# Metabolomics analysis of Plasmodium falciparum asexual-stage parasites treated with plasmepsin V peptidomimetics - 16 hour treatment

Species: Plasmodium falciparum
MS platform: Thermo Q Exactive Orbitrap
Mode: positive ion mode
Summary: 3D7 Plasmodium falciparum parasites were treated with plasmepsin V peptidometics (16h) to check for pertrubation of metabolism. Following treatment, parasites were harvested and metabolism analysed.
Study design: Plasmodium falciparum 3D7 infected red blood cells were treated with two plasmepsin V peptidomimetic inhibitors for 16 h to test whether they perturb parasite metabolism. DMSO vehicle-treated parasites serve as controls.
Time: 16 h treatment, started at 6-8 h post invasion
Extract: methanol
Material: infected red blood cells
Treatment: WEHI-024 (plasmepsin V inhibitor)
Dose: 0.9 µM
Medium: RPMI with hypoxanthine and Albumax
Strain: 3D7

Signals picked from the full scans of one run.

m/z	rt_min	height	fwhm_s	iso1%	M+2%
612.676	16.25	7.0e4	38	-	-
813.584	16.25	5.2e4	16	-	-
695.642	16.25	4.4e4	14	-	-
731.611	16.25	3.5e4	6	-	-
1088.424	16.25	3.4e4	11	-	-
632.649	16.25	3.3e4	12	-	-
227.138	16.25	3.2e4	12	-	-
782.583	16.25	3.2e4	7	-	-
351.250	16.26	4.5e4	6	-	-
308.772	16.26	4.5e4	6	-	-
663.648	16.26	4.0e4	5	-	-
651.631	16.26	3.8e4	23	-	-
988.458	16.28	3.3e4	10	-	-
514.715	16.28	3.1e4	17	-	-
876.567	16.30	5.0e4	30	-	-
669.619	16.30	4.0e4	6	-	-
814.584	16.31	8.6e4	41	-	-
750.593	16.31	8.0e4	38	-	-
614.669	16.31	6.1e4	46	-	-
732.608	16.31	5.3e4	5	-	-
752.585	16.31	4.6e4	13	-	-
390.718	16.31	3.3e4	35	-	-
552.671	16.31	3.2e4	15	-	-
912.542	16.33	4.9e4	21	-	-
633.645	16.33	4.4e4	9	-	-
726.639	16.33	3.2e4	5	-	-
601.653	16.33	3.2e4	16	-	-
340.293	16.35	4.9e4	15	-	-
450.719	16.35	4.3e4	6	-	-
194.084	16.35	4.0e4	6	-	-
212.116	16.35	3.7e4	21	-	-
794.596	16.35	3.7e4	6	-	-
290.145	16.35	3.2e4	9	-	-
764.602	16.35	3.2e4	24	-	-
332.258	16.35	3.1e4	12	-	-
613.670	16.36	4.9e4	30	-	-
784.579	16.36	3.1e4	16	-	-
816.575	16.38	4.7e4	7	-	-
514.705	16.38	4.4e4	10	-	-
646.662	16.38	3.6e4	9	-	-
